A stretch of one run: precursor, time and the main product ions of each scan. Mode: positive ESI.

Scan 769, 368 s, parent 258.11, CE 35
(104.13 9999) (105.21 531)

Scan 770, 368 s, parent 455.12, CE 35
(436.82 9999) (293.18 7826) (161.12 6240) (419.09 6137) (351.13 4502) (293.98 2453) (275.28 2151) (344.04 2098) (262.21 1597) (372.84 744) (365.09 506)

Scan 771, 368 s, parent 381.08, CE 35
(311.99 9999) (290.21 2353) (312.98 1451) (314.06 881) (219.24 338) (311.00 298) (201.00 106)

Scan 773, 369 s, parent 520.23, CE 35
(177.12 9999) (254.86 9296) (176.45 6454) (338.82 4316) (171.33 4243) (503.32 2856) (356.93 1810) (414.92 1726) (439.08 1445) (195.60 969) (417.71 935) (296.20 540) (359.17 437)

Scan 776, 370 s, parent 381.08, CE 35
(311.97 9999) (290.22 1918) (313.06 1575) (314.02 1290) (219.16 629) (291.19 229) (200.96 227)

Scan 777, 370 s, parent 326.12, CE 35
(288.93 9999) (271.07 2593) (258.97 1380) (290.05 1106) (162.96 927) (253.00 756) (307.02 682) (145.09 619) (127.19 540) (247.13 335) (272.17 265) (223.21 235) (258.16 232) (217.09 190) (259.93 158) (268.25 144) (192.96 140) (199.11 131)

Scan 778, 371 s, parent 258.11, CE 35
(104.07 9999) (105.10 523)

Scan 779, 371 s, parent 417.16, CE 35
(255.00 9999) (163.02 1374) (324.78 690) (237.09 194) (144.99 180) (327.09 149) (236.18 130) (219.14 111)

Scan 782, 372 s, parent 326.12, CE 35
(289.00 9999) (271.07 2937) (288.31 1961) (258.86 1579) (290.06 1363) (162.93 1252) (253.03 948) (307.06 882) (145.08 748) (127.09 632) (272.06 385) (247.00 384) (217.12 302) (229.18 258) (223.06 224) (268.25 198) (199.18 142) (240.94 119)

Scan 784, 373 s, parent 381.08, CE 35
(311.99 9999) (290.11 1201) (313.04 1000) (314.09 978) (219.22 151)

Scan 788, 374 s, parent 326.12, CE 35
(288.86 9999) (271.03 2069) (258.95 1160) (163.03 951) (289.98 902) (253.07 771) (307.09 632) (145.00 590) (127.10 388) (258.22 342) (272.18 334) (247.22 284) (217.01 240) (223.00 232) (199.08 140) (229.16 139) (268.25 134) (260.03 124)

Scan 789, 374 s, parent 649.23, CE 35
(325.08 9999) (486.76 1560) (288.93 1329) (271.18 555) (307.29 417) (241.18 402) (253.15 329) (235.11 317) (223.11 292) (306.26 290) (216.99 205) (199.18 144) (399.12 133) (485.57 117) (218.94 112) (287.99 107) (262.73 106)

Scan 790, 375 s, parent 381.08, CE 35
(311.89 9999) (290.19 2131) (313.02 1985) (314.12 1169) (219.16 414) (309.98 357)

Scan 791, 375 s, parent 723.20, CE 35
(381.21 9999)

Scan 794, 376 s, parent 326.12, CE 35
(288.90 9999) (271.10 2433) (258.96 1389) (289.95 1017) (163.01 991) (253.02 809) (145.06 648) (307.01 578) (127.15 568) (272.19 303) (217.01 264) (247.08 253) (229.14 196) (258.20 188) (268.28 166) (223.09 164) (199.06 161) (259.96 132)

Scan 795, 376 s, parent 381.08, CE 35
(311.94 9999) (312.92 1235) (290.05 1130) (314.01 997) (219.08 307) (201.05 296) (290.80 243)

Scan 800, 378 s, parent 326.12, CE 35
(288.94 9999) (270.99 2512) (258.84 1588) (288.32 1221) (163.01 1113) (289.97 950) (307.07 762) (253.07 750) (145.11 714) (127.06 608) (268.20 430) (217.06 362) (247.21 361) (272.11 293) (223.01 260) (229.26 203) (260.00 160) (199.14 143)

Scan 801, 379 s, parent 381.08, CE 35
(311.93 9999) (290.08 1672) (313.03 1496) (314.11 814) (219.03 331) (291.12 314) (201.18 198) (310.27 130)

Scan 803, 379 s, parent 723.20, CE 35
(381.06 9999) (686.50 326) (381.69 141) (540.82 139)

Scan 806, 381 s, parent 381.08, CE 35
(311.94 9999) (290.16 2101) (313.00 1688) (314.07 1038) (201.03 155) (219.05 145) (291.24 119)

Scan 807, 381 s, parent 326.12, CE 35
(288.90 9999) (271.08 2075) (289.97 1214) (258.91 1200) (162.97 1052) (268.23 1037) (307.02 721) (253.01 675) (145.08 595) (127.15 538) (247.15 277) (222.99 276) (272.16 267) (217.04 253) (269.34 174) (258.24 165) (199.12 158) (229.19 119)

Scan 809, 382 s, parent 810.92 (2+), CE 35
(736.34 9999) (737.08 9218) (680.50 6547) (679.80 5307) (1164.69 3105) (788.23 2871) (722.65 2802) (666.15 2759) (793.30 1804) (1221.64 1556) (1065.49 1395) (1165.54 1206) (1166.64 1199) (1222.74 1130) (727.81 1069) (738.06 995) (1066.48 954) (723.66 779)

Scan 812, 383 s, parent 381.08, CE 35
(311.91 9999) (313.00 1159) (313.95 925) (290.16 837) (219.09 476) (200.96 271) (310.25 171) (191.46 101)

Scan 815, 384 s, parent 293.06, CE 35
(249.25 9999) (275.15 6303) (261.40 1990) (237.27 1838) (159.16 1290) (283.74 1261) (202.33 991) (137.30 936) (273.93 871) (122.88 865) (173.02 832) (183.54 773) (151.49 759) (182.34 737) (101.08 608) (187.33 534) (102.26 505) (201.22 471)

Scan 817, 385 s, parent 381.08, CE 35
(312.08 9999) (311.46 1618) (313.02 1426) (314.14 1053) (219.11 968) (201.14 925) (290.05 307) (220.10 125) (204.18 110)

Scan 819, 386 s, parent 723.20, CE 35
(381.11 9999)

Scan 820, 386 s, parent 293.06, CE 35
(249.28 9999) (275.17 3791) (134.33 1752) (261.30 1609) (285.88 1128) (145.32 966) (276.16 947) (223.46 699) (273.20 656) (181.00 590) (108.87 565) (209.26 557) (161.26 449) (201.91 433) (118.06 429) (149.15 366) (172.98 362) (197.15 346)

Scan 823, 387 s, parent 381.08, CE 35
(311.96 9999) (313.02 1557) (314.08 1060) (219.10 816) (201.09 544) (309.92 123)

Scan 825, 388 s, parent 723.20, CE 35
(381.12 9999) (647.98 148)

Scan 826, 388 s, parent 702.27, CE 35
(359.79 9999) (342.33 6923) (535.30 5034) (522.92 4235) (521.79 3549) (343.05 2286) (683.58 2242) (503.97 1741) (504.75 1193) (258.53 846) (288.25 752)

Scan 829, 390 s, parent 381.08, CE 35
(311.96 9999) (313.07 1356) (314.09 1167) (218.95 797) (201.08 522) (204.06 238) (310.70 235)

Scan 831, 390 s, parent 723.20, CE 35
(381.22 9999) (592.36 242)

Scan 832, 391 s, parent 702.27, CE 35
(342.70 9999) (359.90 5810) (325.15 3366) (607.60 2932) (324.14 2724) (360.76 2495) (522.01 2159) (374.95 2008) (611.89 1793) (283.19 1080) (587.14 923) (403.04 721)

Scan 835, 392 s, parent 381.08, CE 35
(312.02 9999) (313.03 1174) (314.07 832) (201.07 784) (219.15 495) (311.11 267) (204.10 147)

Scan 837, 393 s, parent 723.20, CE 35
(381.14 9999) (471.13 147)

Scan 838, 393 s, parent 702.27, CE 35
(342.72 9999) (360.12 6694) (504.98 3567) (324.95 3449) (683.47 3130) (522.92 2820) (407.41 2208) (503.52 2137) (258.74 1842) (223.24 1815) (667.38 1780) (521.97 1727) (502.77 1205) (288.83 1063) (306.87 1008) (655.22 1006) (382.24 840) (359.05 543)

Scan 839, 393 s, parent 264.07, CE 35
(246.12 9999) (228.09 2419) (200.10 143)

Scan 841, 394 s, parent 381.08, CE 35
(311.99 9999) (313.16 1185) (314.16 1024) (201.10 891) (219.08 706) (310.85 413) (116.07 126)

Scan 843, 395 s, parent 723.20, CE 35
(381.17 9999) (554.86 264) (558.95 128)

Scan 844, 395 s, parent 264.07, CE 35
(246.09 9999) (228.11 2541) (200.19 127)

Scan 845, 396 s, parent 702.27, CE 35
(360.10 9999) (530.79 7231) (358.06 3928) (324.93 3825) (342.75 3386) (504.72 2329) (361.03 2043) (340.89 2042) (494.12 1964) (537.19 1880) (524.17 1544) (539.23 986) (391.16 828) (255.16 786) (602.59 604) (655.90 404)

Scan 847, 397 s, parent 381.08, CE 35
(312.01 9999) (313.01 1102) (314.08 814) (219.15 457) (201.18 257)

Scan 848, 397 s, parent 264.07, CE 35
(246.11 9999) (228.18 2425)

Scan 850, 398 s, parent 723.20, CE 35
(381.19 9999) (532.03 600)

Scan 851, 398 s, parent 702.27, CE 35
(342.95 9999) (391.25 5327) (511.02 3745) (490.86 2778) (634.59 2612) (431.32 1404) (456.25 1330) (508.99 947) (641.01 804) (509.96 512) (525.80 460)

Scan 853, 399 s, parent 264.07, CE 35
(246.14 9999) (228.06 2571) (227.18 127) (200.11 102)

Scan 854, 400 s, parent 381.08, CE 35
(311.93 9999) (313.01 1371) (314.01 862) (219.11 145)

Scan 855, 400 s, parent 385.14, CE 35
(193.15 9999) (146.97 1083) (157.04 546) (129.11 492) (139.04 288) (287.43 213) (175.06 139) (366.17 119) (204.04 110)

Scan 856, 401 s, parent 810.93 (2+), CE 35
(736.57 9999) (680.52 3474) (679.78 2876) (666.19 2293) (1164.60 1704) (737.71 1654) (722.71 1467) (788.15 1157) (1165.70 917) (793.22 782) (1221.60 775) (1065.53 774) (1222.70 687) (667.11 641) (727.85 574) (681.62 530) (1166.76 392) (1066.62 384)

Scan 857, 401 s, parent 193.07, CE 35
(147.02 9999) (157.00 8046) (175.06 1175) (164.74 799) (139.14 580) (129.04 531) (95.05 298) (148.11 138) (158.10 111)

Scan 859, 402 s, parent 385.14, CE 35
(193.03 9999) (147.07 1014) (156.97 607) (129.09 371) (139.13 238) (366.29 122)

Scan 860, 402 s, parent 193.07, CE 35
(147.10 9999) (156.98 7465) (174.95 1099) (164.82 736) (139.08 485) (129.12 449) (95.09 229) (148.05 199) (158.11 185)

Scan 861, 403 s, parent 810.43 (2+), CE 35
(736.66 9999) (680.61 3344) (679.88 3044) (737.54 2171) (1164.62 2068) (788.11 2063) (722.69 1822) (666.68 1722) (1221.77 1354) (665.85 1001) (1165.61 870) (1065.52 739) (1166.59 539) (1222.72 534) (728.69 512) (994.49 477) (793.47 472) (727.63 449)

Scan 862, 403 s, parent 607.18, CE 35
(395.40 9999) (396.40 3559) (363.18 2846) (298.95 1695) (456.84 1550) (440.87 1514) (575.50 1365) (444.16 1252) (393.25 1211) (381.27 1076) (280.92 870) (474.78 811) (308.90 681) (502.21 581) (195.01 557) (593.40 539) (588.50 453) (364.29 349)

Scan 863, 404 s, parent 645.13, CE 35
(479.11 9999) (337.14 1526) (480.24 1431) (469.10 1345) (625.61 493) (514.33 385) (599.32 306) (626.66 300) (338.31 254) (304.05 241) (307.33 238) (452.09 225) (601.34 211) (415.38 156) (628.32 128) (470.49 117) (361.92 113)

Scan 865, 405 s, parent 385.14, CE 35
(193.15 9999) (147.04 831) (157.04 659) (204.04 554) (129.06 457) (139.13 235) (287.84 182) (365.99 128) (316.00 125) (221.96 107)

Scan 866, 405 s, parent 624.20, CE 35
(607.34 9999) (308.93 7016) (413.30 6244) (456.71 4790) (299.04 4128) (440.97 3864) (280.97 2617) (404.99 1839) (431.14 1769) (474.92 1745) (588.72 1523) (456.05 1406) (606.68 1362) (395.36 1317) (411.27 1236) (593.38 1052) (423.05 709) (608.52 639)

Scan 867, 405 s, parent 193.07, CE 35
(147.00 9999) (157.01 8534) (175.09 1142) (164.85 676) (139.11 648) (129.16 438) (95.11 309) (148.12 186) (158.09 150) (164.11 119)

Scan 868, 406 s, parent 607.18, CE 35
(395.26 9999) (396.32 2112) (363.31 1692) (298.94 1220) (440.87 959) (393.30 954) (456.71 865) (474.97 815) (588.72 729) (444.17 727) (572.75 607) (575.27 570) (381.22 535) (587.59 511) (281.15 477) (405.07 456) (290.75 417) (365.41 380)

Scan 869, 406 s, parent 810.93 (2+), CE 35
(680.09 9999) (737.07 9384) (736.45 8490) (788.17 3000) (1164.56 2849) (722.63 2602) (666.52 2014) (665.88 1749) (1065.53 1727) (1165.56 1721) (681.14 1618) (994.49 1539) (727.61 1195) (723.58 1182) (1221.58 1167) (1222.65 1023) (728.53 734) (793.21 686)

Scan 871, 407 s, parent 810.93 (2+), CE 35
(736.63 9999) (680.53 3108) (679.86 2817) (737.50 2614) (1164.64 1795) (722.72 1484) (788.10 1374) (1165.60 1199) (666.61 1049) (1065.43 986) (665.87 761) (1221.62 685) (793.13 611) (794.17 597) (1222.71 524) (789.09 516) (681.45 487) (1066.51 468)

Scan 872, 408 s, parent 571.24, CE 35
(350.16 9999) (204.06 7245) (424.94 2090) (541.50 1626) (553.15 1506) (542.25 992) (368.23 846) (186.23 709) (407.18 511) (222.11 363) (351.27 312) (543.99 157) (506.62 149) (491.93 147) (409.35 140) (168.12 112) (408.35 103)

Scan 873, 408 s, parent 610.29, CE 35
(397.29 9999) (448.30 8876) (577.33 2624) (449.26 2412) (398.28 1859) (195.13 1765) (436.31 1160) (365.25 1115) (368.26 991) (236.24 728) (578.41 601) (396.39 473) (366.37 441) (593.42 424) (592.30 419) (174.22 406) (463.16 400) (395.43 343)

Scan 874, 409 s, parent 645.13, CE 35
(469.06 9999) (479.19 9926) (480.33 5761) (337.05 4545) (625.56 4448) (613.27 2829) (620.87 2185) (415.32 2120) (452.17 1878) (583.56 1538) (322.23 1334) (302.02 1086) (481.50 958) (483.08 939) (320.27 915) (351.55 889) (543.08 867) (338.34 726)

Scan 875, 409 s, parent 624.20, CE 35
(607.27 9999) (413.27 3469) (395.32 2196) (456.80 1561) (308.94 901) (440.91 839) (411.41 832) (593.30 810) (299.06 742) (381.33 707) (450.18 538) (448.27 485) (474.84 474) (431.35 398) (606.27 385) (608.34 369) (354.37 322) (349.25 314)

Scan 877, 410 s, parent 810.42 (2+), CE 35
(736.62 9999) (680.09 6025) (737.61 2313) (722.62 2027) (1164.62 1900) (666.16 1715) (788.67 1277) (1165.63 1252) (681.13 1222) (787.87 967) (1065.65 855) (727.77 845) (1221.59 826) (793.25 825) (666.97 601) (723.61 550) (1166.68 448) (994.48 408)

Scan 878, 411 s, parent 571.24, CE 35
(350.23 9999) (204.06 9164) (541.57 6645) (425.11 2203) (553.10 1731) (561.61 1104) (542.66 968) (368.01 862) (407.20 846) (539.84 576) (221.99 563) (543.64 518) (186.15 513) (492.96 428) (483.22 424) (379.11 401) (351.25 394) (533.01 347)

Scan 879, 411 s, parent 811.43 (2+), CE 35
(736.63 9999) (680.10 5624) (737.53 2391) (788.06 1909) (1164.59 1900) (722.65 1404) (666.12 1233) (1165.52 1010) (793.22 981) (1221.62 806) (1065.57 798) (681.26 764) (789.00 610) (667.03 585) (1222.74 558) (1166.65 544) (727.77 519) (1066.66 497)

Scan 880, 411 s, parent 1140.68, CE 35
(1081.64 9999) (1082.69 4897) (1121.68 3469) (1083.71 2423) (1122.76 1579) (1123.65 763) (1010.71 604) (1054.69 516) (1124.70 348) (1084.82 251) (1011.73 229) (982.83 196) (835.46 179) (914.82 173) (1078.76 166) (1112.78 157) (1053.56 131) (1111.74 120)

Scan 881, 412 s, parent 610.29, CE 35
(448.30 9999) (397.25 9682) (398.33 2522) (577.33 2383) (449.30 1843) (195.14 1626) (365.17 1573) (436.34 1462) (368.27 1265) (236.15 946) (578.35 819) (224.28 403) (366.31 400) (434.22 389) (579.26 327) (399.30 309) (437.29 291) (450.32 291)

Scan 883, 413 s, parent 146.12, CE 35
(87.03 9999) (60.05 1988) (88.13 420) (127.04 101)

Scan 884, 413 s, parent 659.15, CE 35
(493.25 9999) (337.10 2622) (469.21 2151) (494.19 1000) (511.27 813) (641.42 325) (583.20 325) (338.07 267) (626.93 227) (503.15 179) (442.53 179) (466.40 176) (597.46 127) (195.33 125) (489.38 121) (640.65 119) (451.09 118) (361.06 117)

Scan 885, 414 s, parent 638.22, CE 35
(322.87 9999) (299.03 7724) (488.73 6537) (281.04 3889) (602.80 2844) (454.74 2832) (470.95 2739) (430.78 2558) (620.76 2160) (255.07 1793) (470.12 1214) (436.81 927) (487.68 853) (418.63 823) (304.95 759) (272.69 715) (453.11 694) (298.42 640)

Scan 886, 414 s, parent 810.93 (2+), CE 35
(736.65 9999) (680.07 6689) (1164.63 2384) (666.03 2014) (737.69 1227) (722.65 1169) (1221.60 896) (787.96 867) (1065.67 801) (723.56 710) (1165.81 679) (994.39 614) (788.65 561) (671.13 559) (680.98 557) (1222.50 533) (1166.68 459) (308.15 433)

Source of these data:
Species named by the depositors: Solanum melongena
Instrument: LTQ-FT (Thermo Fisher Scientific)
Run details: tissue: peel of fruit; organism: Solanum melongena; cultivar: Senryounigou
Data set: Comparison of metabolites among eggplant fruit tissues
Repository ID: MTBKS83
